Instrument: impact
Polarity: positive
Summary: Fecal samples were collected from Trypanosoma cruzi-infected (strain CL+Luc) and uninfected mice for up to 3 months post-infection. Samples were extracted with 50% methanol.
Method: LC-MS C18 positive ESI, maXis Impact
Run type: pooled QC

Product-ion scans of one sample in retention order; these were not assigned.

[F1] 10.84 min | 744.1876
99.0857=52%|115.0799=35%|117.0955=96%|157.1256=57%|
175.1371=100%|186.1273=35%|233.1785=59%|371.2412=32%|
380.2458=32%|381.2375=34%|389.2497=66%|391.2318=36%|
409.2672=49%|410.2578=41%|438.2891=53%|439.2790=52%|
447.2920=70%|449.2725=34%|467.3069=38%|468.3011=50%|
497.3227=50%|505.3339=56%|507.3169=34%|526.3405=48%|
555.3621=45%|563.3751=56%|565.3544=33%|621.4185=52%|
623.4013=35%|679.4615=68%|681.4402=52%|737.5041=59%|
739.4781=56%|740.4937=45%|740.8328=65%|741.1658=41%

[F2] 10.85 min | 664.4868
115.0799=24%|117.0956=61%|175.1365=50%|186.1281=28%|
233.1776=26%|313.1996=35%|331.2106=24%|351.2264=31%|
371.2410=36%|380.2482=50%|389.2515=82%|409.2675=64%|
409.7705=33%|438.2888=76%|438.7904=35%|447.2935=100%|
448.2973=22%|467.3100=71%|467.8106=31%|496.3289=67%|
496.8316=33%|505.3328=90%|525.3509=38%|525.8540=24%|
554.3727=31%|563.3752=76%|564.3801=25%|583.3920=21%|
621.4169=98%|622.4207=27%|662.7838=26%

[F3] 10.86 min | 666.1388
99.0849=19%|117.0958=61%|157.1261=18%|175.1372=47%|
186.1277=23%|233.1780=27%|313.2006=30%|331.2113=24%|
351.2272=26%|371.2432=28%|380.2481=48%|380.7497=23%|
389.2524=81%|409.2697=61%|409.7702=28%|438.2893=61%|
438.7927=33%|447.2934=100%|448.2973=26%|467.3110=62%|
467.8124=31%|496.3300=48%|496.8343=21%|505.3336=87%|
506.3392=23%|525.3513=33%|525.8530=20%|554.3738=22%|
563.3775=80%|564.3777=27%|621.4178=94%|622.4218=29%|
663.1182=18%

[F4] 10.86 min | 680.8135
117.0959=88%|175.1363=53%|186.1295=34%|233.1772=35%|
313.2002=33%|373.2391=37%|375.2369=55%|380.2512=38%|
389.2542=58%|402.2603=42%|409.2687=54%|431.2816=60%|
431.7822=32%|433.2788=75%|438.2902=48%|447.2936=100%|
460.3018=60%|460.8039=32%|467.3072=39%|489.3205=48%|
491.3211=73%|496.3298=36%|505.3343=78%|518.3441=42%|
549.3610=56%|563.3752=72%|607.4026=64%|621.4174=75%|
665.4435=76%|677.7090=38%|677.9578=35%

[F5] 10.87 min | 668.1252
117.0959=7%|157.1077=4%|175.1366=6%|186.1276=5%|
233.1777=4%|313.2012=5%|331.2112=4%|351.2281=6%|
371.2422=5%|380.2470=9%|380.7490=4%|389.2513=13%|
409.2690=13%|409.7696=6%|429.2838=4%|438.2894=14%|
438.7924=7%|447.2933=16%|448.2972=4%|467.3102=12%|
467.8114=6%|496.3304=9%|496.8328=5%|505.3351=13%|
506.3384=4%|525.3522=7%|525.8539=4%|554.3721=5%|
563.3765=12%|564.3794=4%|621.4190=12%|622.4206=5%|
666.4509=5%|668.1249=100%

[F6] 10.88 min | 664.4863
117.0958=45%|157.1080=22%|157.1254=18%|175.1361=43%|
186.1279=19%|233.1780=31%|313.2016=29%|331.2110=24%|
351.2245=29%|371.2421=24%|380.2489=55%|380.7507=19%|
389.2529=67%|409.2687=62%|409.7699=23%|429.2834=19%|
438.2905=67%|438.7932=31%|447.2946=100%|448.2975=21%|
467.3109=55%|467.8122=29%|496.3324=52%|496.8340=24%|
505.3354=75%|506.3368=19%|525.3517=32%|525.8541=22%|
554.3755=25%|563.3763=70%|564.3807=21%|583.3911=16%|
621.4178=81%|622.4225=19%

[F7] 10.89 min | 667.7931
99.0863=2%|117.0965=5%|157.1088=3%|175.1377=4%|
186.1287=3%|233.1792=2%|313.2025=4%|331.2129=3%|
351.2295=4%|371.2444=3%|380.2495=6%|380.7519=3%|
389.2541=9%|409.2699=8%|409.7717=3%|438.2916=8%|
438.7925=4%|447.2950=11%|448.2995=3%|467.3127=7%|
467.8137=4%|496.3336=6%|496.8343=3%|505.3371=9%|
506.3396=3%|525.3539=5%|525.8572=3%|554.3760=3%|
563.3781=8%|564.3828=2%|621.4203=9%|622.4252=3%|
667.7932=100%

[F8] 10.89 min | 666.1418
99.0855=18%|117.0961=57%|157.1086=21%|157.1262=25%|
175.1377=44%|186.1288=23%|233.1786=28%|313.2018=24%|
331.2120=23%|351.2287=26%|371.2433=23%|380.2500=52%|
380.7511=17%|389.2548=72%|409.2708=59%|409.7707=24%|
438.2910=63%|438.7941=28%|447.2958=100%|448.3002=22%|
467.3119=58%|467.8138=32%|496.3332=50%|496.8339=22%|
505.3370=79%|506.3405=22%|525.3527=31%|554.3747=21%|
563.3806=82%|564.3824=27%|621.4203=83%|622.4249=27%

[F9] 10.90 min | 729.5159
99.0863=46%|115.0802=47%|117.0963=100%|157.1282=50%|
175.1368=71%|186.1287=40%|233.1797=72%|380.2519=37%|
388.2482=47%|389.2536=64%|405.2502=68%|409.2709=65%|
417.2695=48%|419.2640=34%|438.2888=42%|446.2881=68%|
447.2965=96%|463.2912=40%|467.3128=40%|475.3094=68%|
475.8085=41%|496.3347=43%|504.3292=63%|505.3360=84%|
521.3333=44%|525.3552=35%|533.3512=53%|562.3739=50%|
563.3776=82%|579.3727=39%|621.4202=70%|637.4180=49%|
679.4641=99%|695.4578=60%|726.1604=47%|726.4910=49%

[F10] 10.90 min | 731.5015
99.0861=4%|117.0963=7%|157.1093=3%|157.1270=6%|
175.1368=6%|233.1796=4%|380.2516=4%|388.2474=4%|
389.2531=7%|405.2477=5%|409.2698=7%|417.2690=6%|
438.2914=7%|438.7908=3%|446.2903=7%|446.7906=3%|
447.2957=8%|463.2909=4%|467.3106=6%|467.8139=3%|
475.3088=8%|475.8104=3%|496.3333=5%|504.3311=8%|
505.3364=7%|521.3324=4%|533.3508=5%|562.3710=4%|
563.3792=6%|591.3943=3%|620.4115=3%|621.4231=5%|
637.4175=4%|679.4640=6%|695.4581=4%|731.5023=100%

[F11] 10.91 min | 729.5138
87.0505=34%|99.0857=48%|115.0804=45%|117.0961=100%|
157.1269=46%|175.1377=81%|186.1289=36%|233.1795=55%|
380.2469=37%|388.2473=42%|389.2552=67%|405.2478=52%|
409.2676=58%|417.2679=56%|438.2898=69%|446.2896=63%|
447.2953=90%|463.2890=57%|467.3089=49%|475.3094=61%|
475.8124=34%|496.3333=44%|504.3281=52%|505.3361=85%|
521.3314=43%|533.3505=43%|562.3702=44%|563.3772=68%|
579.3726=40%|591.3971=34%|621.4200=70%|637.4145=57%|
679.4611=73%|695.4566=60%|726.1526=39%|726.4924=35%

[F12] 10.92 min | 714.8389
99.0862=35%|115.0805=44%|117.0959=100%|157.1281=53%|
175.1371=72%|186.1276=33%|361.2217=34%|366.2339=36%|
380.2486=35%|389.2532=62%|395.2560=44%|409.2667=42%|
419.2651=66%|424.2763=50%|438.2903=48%|447.2954=61%|
453.2961=63%|467.3124=44%|477.3073=52%|482.3154=49%|
482.8181=35%|496.3300=40%|505.3370=61%|511.3387=47%|
535.3495=42%|563.3765=51%|593.3879=46%|621.4181=61%|
651.4319=59%|667.4601=51%|667.7938=42%|679.4620=55%|
709.4724=48%|711.4856=45%|711.8220=69%|712.1515=33%

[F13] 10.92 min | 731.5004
99.0855=4%|117.0960=6%|157.1269=4%|175.1371=5%|
233.1784=3%|331.2129=3%|347.2090=3%|380.2476=4%|
388.2474=5%|389.2542=5%|405.2500=5%|409.2690=4%|
417.2676=5%|438.2898=6%|446.2874=9%|446.7901=4%|
447.2945=8%|463.2901=4%|467.3105=6%|475.3093=6%|
475.8114=4%|496.3336=4%|504.3279=6%|504.8313=4%|
505.3353=7%|525.3533=3%|533.3502=5%|562.3719=4%|
563.3771=5%|579.3716=3%|591.3916=3%|621.4214=7%|
637.4139=4%|679.4626=8%|695.4542=5%|731.5005=100%

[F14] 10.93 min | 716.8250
117.0962=8%|157.1264=5%|175.1375=6%|366.2340=4%|
380.2490=6%|389.2536=6%|395.2565=7%|409.2688=7%|
419.2636=7%|424.2758=9%|424.7806=4%|438.2917=6%|
438.7934=4%|447.2949=9%|453.2978=10%|453.7997=4%|
467.3109=5%|477.3047=5%|482.3173=8%|482.8216=4%|
496.3314=5%|505.3382=6%|511.3376=8%|511.8405=4%|
540.3611=5%|563.3773=7%|569.3801=4%|593.3927=4%|
621.4189=6%|651.4319=5%|679.4625=9%|709.4744=7%|
713.9830=5%|714.2344=8%|714.4862=9%|716.8255=100%

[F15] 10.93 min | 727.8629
117.0959=84%|133.0912=39%|157.1269=51%|175.1378=79%|
233.1778=48%|347.2079=38%|380.2501=55%|388.2479=58%|
389.2534=66%|405.2484=64%|409.2703=70%|417.2677=56%|
438.2899=71%|446.2870=70%|446.7906=40%|447.2929=100%|
463.2905=49%|467.3115=61%|475.3101=80%|496.3300=42%|
504.3307=70%|505.3369=77%|521.3324=44%|525.3544=42%|
533.3515=59%|563.3771=57%|579.3737=40%|591.3942=38%|
621.4222=76%|637.4145=49%|679.4634=81%|695.4594=43%|
725.2393=52%|725.4916=88%|725.8224=53%|726.1559=55%

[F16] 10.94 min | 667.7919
117.0958=4%|157.1090=2%|175.1373=4%|186.1292=3%|
233.1785=2%|313.2011=3%|331.2115=3%|351.2277=3%|
371.2440=2%|380.2478=6%|380.7507=2%|389.2532=7%|
409.2700=8%|409.7705=3%|429.2848=2%|438.2897=8%|
438.7930=4%|447.2953=11%|448.2979=2%|467.3112=7%|
467.8135=3%|496.3327=6%|496.8331=3%|505.3364=8%|
506.3397=2%|525.3521=4%|525.8536=2%|554.3729=3%|
563.3781=7%|564.3813=2%|621.4197=8%|622.4249=3%|
667.7915=100%

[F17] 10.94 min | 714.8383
99.0856=46%|115.0795=41%|117.0954=96%|157.1096=40%|
157.1265=50%|175.1374=72%|186.1281=39%|233.1794=60%|
366.2359=40%|380.2492=60%|389.2537=79%|395.2537=75%|
409.2697=55%|419.2648=54%|424.2750=65%|424.7759=41%|
438.2916=67%|447.2949=100%|453.2943=68%|453.7972=50%|
467.3102=51%|477.3039=75%|482.3170=54%|496.3308=49%|
505.3372=62%|511.3386=56%|535.3464=56%|540.3591=44%|
563.3790=82%|593.3897=50%|621.4183=79%|651.4302=70%|
667.4557=40%|679.4610=94%|709.4688=77%|711.4789=38%

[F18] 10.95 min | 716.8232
99.0850=4%|117.0963=7%|157.1271=4%|175.1375=4%|
361.2219=4%|366.2348=4%|380.2497=4%|389.2533=6%|
395.2551=6%|409.2698=8%|419.2645=7%|424.2765=7%|
424.7763=4%|438.2896=8%|447.2945=8%|453.2971=8%|
453.7965=4%|467.3124=7%|477.3054=5%|482.3165=7%|
505.3358=7%|511.3386=6%|511.8384=4%|525.3536=4%|
535.3483=4%|540.3594=5%|563.3797=6%|593.3872=4%|
621.4230=6%|651.4299=6%|679.4608=7%|709.4712=7%|
714.2322=6%|714.4810=5%|714.7350=5%|716.8248=100%

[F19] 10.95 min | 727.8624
87.0499=38%|117.0962=70%|157.1258=48%|175.1363=73%|
233.1792=58%|347.2059=37%|380.2484=52%|388.2457=55%|
389.2529=63%|405.2475=52%|409.2683=67%|417.2661=64%|
438.2922=57%|446.2869=50%|447.2936=82%|463.2882=55%|
467.3111=61%|475.3084=79%|496.3336=41%|504.3311=58%|
505.3356=64%|521.3298=50%|525.3525=38%|533.3525=68%|
562.3716=62%|563.3798=85%|579.3700=42%|621.4211=62%|
679.4611=83%|695.4573=67%|701.4792=41%|701.8150=59%|
725.2415=39%|725.4912=100%|725.8242=54%|726.1567=48%

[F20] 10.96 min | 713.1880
99.0854=41%|115.0807=38%|117.0960=92%|175.1376=78%|
186.1274=40%|233.1787=45%|361.2220=57%|366.2328=46%|
380.2465=51%|389.2524=76%|395.2542=55%|409.2687=68%|
419.2648=67%|424.2739=77%|424.7759=40%|438.2915=86%|
447.2945=100%|453.2957=88%|467.3117=73%|477.3047=63%|
482.3162=74%|482.8183=51%|496.3328=51%|505.3365=74%|
511.3358=69%|525.3538=50%|535.3450=58%|540.3579=47%|
563.3768=93%|569.3757=39%|593.3868=54%|621.4194=82%|
651.4301=64%|679.4610=82%|709.4727=69%|711.4793=43%

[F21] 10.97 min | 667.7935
117.0965=5%|157.1092=2%|175.1379=4%|186.1285=2%|
233.1796=2%|313.2023=3%|331.2121=2%|351.2298=3%|
371.2444=3%|380.2498=5%|380.7503=2%|389.2541=8%|
409.2712=8%|409.7726=3%|438.2910=8%|438.7940=4%|
447.2957=9%|448.2993=2%|467.3116=7%|467.8148=4%|
496.3334=7%|496.8345=3%|505.3365=8%|506.3387=2%|
525.3544=4%|525.8555=2%|554.3765=3%|563.3795=8%|
564.3828=2%|583.3967=2%|621.4213=8%|622.4239=3%|
667.7933=100%

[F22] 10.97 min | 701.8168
99.0867=3%|115.0799=3%|117.0966=5%|157.1268=3%|
175.1372=5%|373.2402=4%|375.2373=5%|380.2491=5%|
389.2533=5%|402.2629=4%|409.2697=4%|431.2844=5%|
433.2807=6%|438.2938=5%|447.2952=6%|460.3036=6%|
460.8076=3%|467.3133=5%|489.3228=5%|489.8266=3%|
491.3214=5%|496.3336=4%|505.3364=6%|518.3508=3%|
525.3592=3%|547.3630=3%|549.3650=3%|563.3795=5%|
607.4065=5%|621.4229=5%|665.4480=5%|679.4596=6%|
682.1335=5%|682.4692=6%|701.8159=100%

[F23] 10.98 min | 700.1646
99.0860=50%|117.0966=97%|157.1282=49%|175.1370=75%|
186.1291=48%|233.1791=49%|375.2402=55%|380.2517=42%|
389.2534=80%|402.2622=47%|409.2696=72%|431.2852=78%|
433.2792=86%|438.2904=82%|447.2961=77%|460.3037=50%|
467.3113=49%|489.3240=69%|489.8303=47%|491.3222=61%|
496.3324=47%|505.3352=78%|518.3476=43%|525.3547=45%|
549.3615=65%|563.3790=84%|607.4047=57%|621.4224=66%|
665.4472=69%|679.4625=76%|682.1324=43%|682.4671=60%|
696.8060=70%|697.1434=100%|697.4783=84%|698.4574=41%

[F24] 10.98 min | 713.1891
99.0860=54%|117.0958=84%|157.1268=46%|175.1384=84%|
186.1288=46%|233.1789=48%|361.2209=47%|366.2344=43%|
380.2498=62%|389.2528=72%|395.2549=74%|409.2735=80%|
419.2657=72%|424.2743=72%|438.2897=64%|438.7920=39%|
447.2946=89%|453.2963=84%|453.7980=48%|460.3033=38%|
467.3140=56%|477.3062=69%|482.3173=87%|496.3342=46%|
505.3363=92%|511.3407=79%|525.3534=43%|535.3472=51%|
540.3616=54%|563.3801=73%|593.3934=57%|621.4207=82%|
651.4288=66%|679.4633=100%|709.4738=71%|710.4818=39%

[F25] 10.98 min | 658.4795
99.0857=13%|115.0812=19%|117.0970=41%|157.1281=12%|
175.1384=31%|216.9262=11%|226.9547=9%|233.1817=15%|
313.2031=12%|331.2104=11%|351.2296=15%|371.2430=12%|
380.2500=19%|380.7509=9%|389.2532=29%|409.2725=24%|
409.7731=10%|438.2936=26%|438.7950=10%|439.2863=13%|
447.2957=48%|467.3144=31%|467.8115=15%|468.3087=12%|
496.3343=24%|505.3360=39%|525.3502=16%|554.3712=12%|
563.3766=41%|621.4210=24%|655.4518=63%|655.6978=100%|
655.9476=77%|656.1955=53%|656.4449=30%|656.6908=13%

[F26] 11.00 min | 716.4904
99.0859=3%|117.0961=5%|175.1385=4%|361.2222=3%|
366.2334=3%|380.2491=3%|389.2532=4%|395.2543=4%|
409.2700=4%|419.2633=3%|424.2764=4%|431.2842=2%|
438.2904=4%|447.2948=5%|453.2949=4%|467.3133=4%|
467.8130=2%|477.3041=3%|482.3160=4%|482.8199=2%|
496.3333=3%|505.3372=3%|511.3346=4%|525.3554=3%|
535.3444=3%|540.3574=3%|563.3777=4%|593.3878=3%|
621.4211=5%|651.4315=3%|679.4606=5%|709.4727=5%|
714.2313=4%|714.4843=3%|714.7369=2%|716.4905=100%

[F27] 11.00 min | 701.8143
99.0868=3%|117.0960=5%|157.1259=3%|175.1372=5%|
373.2393=3%|375.2369=4%|380.2503=3%|389.2534=5%|
402.2603=5%|409.2711=5%|409.7744=3%|431.2819=6%|
433.2800=5%|438.2904=5%|438.7933=3%|447.2963=7%|
460.3036=7%|460.8047=3%|467.3118=4%|467.8111=3%|
489.3214=6%|489.8259=3%|491.3192=5%|496.3328=4%|
505.3359=5%|518.3446=4%|525.8560=2%|547.3628=3%|
549.3607=4%|554.3722=3%|563.3788=4%|607.4061=4%|
621.4205=4%|665.4403=4%|679.4622=6%|701.8159=100%

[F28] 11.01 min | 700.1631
108.0907=45%|117.0957=100%|175.1367=72%|186.1288=37%|
233.1797=52%|375.2381=49%|380.2503=38%|389.2532=67%|
402.2614=71%|409.2719=54%|431.2809=67%|433.2806=67%|
438.2901=64%|447.2950=74%|460.3022=81%|467.3098=59%|
489.3246=75%|491.3221=63%|496.3336=61%|505.3371=85%|
518.3448=46%|525.3560=42%|547.3622=45%|549.3602=54%|
563.3772=80%|607.4049=66%|621.4195=85%|665.4444=76%|
666.4493=35%|679.4610=87%|680.4654=38%|697.4786=36%

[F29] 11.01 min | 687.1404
117.0965=7%|157.1087=3%|157.1266=3%|175.1372=6%|
186.1290=4%|233.1775=3%|313.2018=5%|351.2289=4%|
371.2429=4%|380.2485=8%|389.2524=8%|409.2716=9%|
409.7711=4%|429.2868=3%|438.2919=10%|438.7939=5%|
447.2950=12%|467.3120=8%|467.8150=5%|496.3334=7%|
496.8327=4%|505.3364=11%|506.3410=4%|525.3539=5%|
554.3730=4%|554.8757=3%|563.3775=9%|621.4194=11%|
622.4205=3%|667.4584=15%|667.7924=14%|668.1275=8%|
668.4622=3%|679.4625=9%|680.4653=5%|687.1402=100%

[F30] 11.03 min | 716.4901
99.0857=3%|117.0958=5%|157.1261=3%|175.1368=4%|
186.1277=3%|361.2220=3%|366.2342=2%|380.2467=3%|
389.2527=5%|395.2537=4%|402.2615=2%|409.2668=4%|
409.7708=2%|419.2634=4%|424.2765=4%|438.2881=4%|
447.2925=6%|453.2951=6%|453.7985=3%|467.3112=4%|
477.3031=4%|482.3145=5%|496.3282=3%|505.3362=5%|
511.3372=4%|525.3515=3%|540.3577=3%|563.3771=4%|
593.3862=3%|621.4183=4%|651.4289=4%|679.4567=5%|
709.4699=4%|714.2332=3%|714.4839=4%|716.4888=100%

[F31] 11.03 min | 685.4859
99.0860=13%|117.0959=35%|175.1364=23%|186.1278=16%|
233.1768=14%|313.2016=17%|331.2105=15%|351.2274=13%|
380.2497=23%|389.2509=33%|409.2693=33%|409.7695=13%|
438.2900=32%|438.7888=21%|447.2929=53%|467.3109=36%|
467.8111=17%|496.3319=26%|505.3359=49%|506.3370=13%|
525.3511=22%|554.3730=19%|563.3792=32%|621.4192=36%|
622.4210=13%|667.4576=26%|667.7906=20%|679.4606=39%|
680.4631=18%|681.9486=16%|682.1323=52%|682.2000=25%|
682.4648=100%|682.7031=13%|682.8015=53%|683.1343=22%

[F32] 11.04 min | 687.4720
117.0960=9%|175.1373=7%|186.1275=5%|233.1768=4%|
313.2023=6%|331.2107=5%|351.2267=6%|371.2425=5%|
380.2487=10%|389.2524=14%|409.2691=14%|409.7699=6%|
429.2839=4%|438.2891=13%|438.7929=8%|447.2938=19%|
467.3107=16%|467.8110=6%|496.3301=12%|496.8320=7%|
505.3355=14%|525.3525=7%|525.8522=6%|554.3736=6%|
563.3783=11%|564.3813=5%|583.3943=4%|621.4192=14%|
622.4232=4%|667.4564=10%|667.7923=11%|668.1265=7%|
679.4598=16%|680.4639=6%|685.7089=5%|687.4719=100%

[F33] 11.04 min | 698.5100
99.0861=39%|117.0958=78%|157.1261=34%|175.1370=66%|
233.1786=35%|373.2404=41%|375.2377=54%|380.2478=52%|
389.2537=59%|402.2605=66%|409.2701=82%|431.2816=85%|
431.7815=39%|433.2794=71%|438.2889=83%|438.7936=37%|
447.2933=100%|460.3045=83%|467.3094=65%|489.3215=71%|
491.3182=66%|496.3301=48%|505.3361=70%|518.3444=53%|
518.8483=32%|525.3539=43%|547.3640=43%|549.3618=66%|
563.3755=79%|607.4021=65%|621.4170=72%|665.4417=85%|
679.4614=89%|696.4600=44%|696.7133=58%|696.9595=36%

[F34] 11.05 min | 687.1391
117.0961=8%|157.1261=3%|175.1368=5%|186.1290=3%|
233.1786=3%|313.2022=4%|331.2121=3%|351.2272=4%|
371.2417=3%|380.2487=7%|380.7520=3%|389.2531=10%|
409.2696=9%|409.7708=5%|438.2892=10%|438.7916=5%|
447.2932=13%|448.2999=3%|467.3110=11%|467.8155=5%|
496.3319=9%|496.8354=5%|505.3365=9%|506.3394=3%|
525.3517=6%|525.8516=3%|554.3741=4%|554.8774=3%|
563.3787=8%|621.4188=10%|622.4246=3%|667.4542=4%|
667.7941=4%|679.4619=11%|680.4626=4%|687.1389=100%

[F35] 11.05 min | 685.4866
117.0963=68%|157.1263=30%|175.1377=48%|186.1288=35%|
233.1792=29%|313.2014=25%|331.2113=24%|371.2441=26%|
380.2487=54%|380.7482=25%|389.2533=77%|409.2705=75%|
409.7716=30%|438.2898=67%|438.7925=30%|447.2944=98%|
448.2990=29%|467.3127=63%|467.8144=43%|496.3319=62%|
496.8343=38%|505.3351=87%|506.3437=27%|525.3521=45%|
525.8547=28%|554.3724=32%|563.3781=79%|621.4198=83%|
622.4214=24%|667.4579=25%|679.4628=100%|680.4654=40%|
682.1317=40%|682.2042=34%|682.4659=87%|682.8027=46%

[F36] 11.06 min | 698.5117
99.0855=46%|117.0959=91%|157.1270=37%|175.1371=70%|
233.1776=46%|351.2275=39%|373.2415=58%|375.2371=60%|
380.2484=54%|389.2535=87%|402.2601=66%|409.2701=71%|
431.2808=93%|431.7849=38%|433.2774=80%|438.2904=73%|
447.2946=100%|460.3058=87%|460.8049=44%|467.3111=75%|
489.3252=73%|489.8253=42%|491.3208=64%|496.3331=61%|
505.3366=88%|518.3456=67%|547.3614=48%|549.3635=64%|
563.3793=78%|607.4031=61%|621.4196=72%|665.4446=63%|
679.4611=96%|696.4645=54%|696.7137=58%|696.9646=56%

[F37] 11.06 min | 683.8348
99.0866=23%|117.0957=68%|157.1076=27%|175.1368=59%|
186.1281=29%|233.1781=26%|313.2026=33%|331.2112=25%|
351.2269=34%|371.2427=30%|380.2500=52%|380.7524=26%|
389.2539=79%|409.2690=87%|409.7702=31%|438.2902=86%|
438.7928=45%|447.2947=100%|448.2997=23%|467.3113=79%|
467.8134=41%|496.3321=59%|496.8334=32%|505.3354=83%|
525.3524=52%|525.8532=33%|554.3735=32%|563.3781=77%|
621.4193=80%|622.4209=28%|679.4617=97%|680.4632=39%|
681.2156=40%|681.4644=40%|682.1332=59%|682.2022=27%

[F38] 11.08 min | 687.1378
117.0959=6%|175.1363=5%|186.1277=4%|233.1784=3%|
313.2005=3%|331.2111=2%|351.2277=4%|371.2418=3%|
380.2473=6%|380.7496=3%|389.2533=8%|409.2694=8%|
409.7719=4%|429.2840=2%|438.2892=9%|438.7925=5%|
447.2932=11%|448.2990=2%|467.3106=10%|467.8120=4%|
496.3298=7%|496.8332=4%|505.3354=9%|506.3389=3%|
525.3513=6%|525.8527=3%|554.3743=3%|563.3748=8%|
564.3797=3%|583.3925=3%|621.4180=9%|622.4247=3%|
679.4609=10%|680.4625=4%|685.4565=2%|687.1378=100%

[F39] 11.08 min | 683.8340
117.0963=50%|157.1088=23%|175.1372=49%|186.1286=29%|
233.1774=27%|313.2010=25%|331.2122=27%|351.2269=35%|
371.2432=26%|380.2474=55%|389.2524=68%|409.2702=73%|
409.7711=36%|438.2903=82%|438.7909=35%|447.2943=100%|
467.3109=74%|467.8117=34%|496.3325=59%|496.8319=34%|
505.3351=78%|525.3546=42%|525.8544=33%|554.3727=35%|
554.8768=23%|563.3766=70%|583.3929=29%|621.4184=81%|
622.4222=28%|679.4590=93%|680.4653=29%|680.9612=24%|
681.2165=27%|681.4630=31%|682.1335=27%|682.2023=24%

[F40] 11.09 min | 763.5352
87.0497=48%|99.0863=50%|115.0803=40%|117.0959=87%|
133.0913=33%|157.1266=73%|175.1377=100%|233.1788=63%|
380.2453=31%|389.2522=46%|409.2661=43%|410.2580=43%|
438.2903=51%|439.2823=62%|447.2939=63%|449.2758=37%|
467.3108=35%|467.8131=34%|468.3015=54%|496.3297=39%|
497.3239=61%|497.8275=32%|505.3358=56%|507.3131=35%|
526.3390=45%|555.3638=39%|563.3768=42%|584.3840=37%|
621.4177=59%|623.3964=34%|679.4605=42%|681.4455=35%|
737.5052=66%|739.4834=43%|759.8449=33%|760.1855=38%
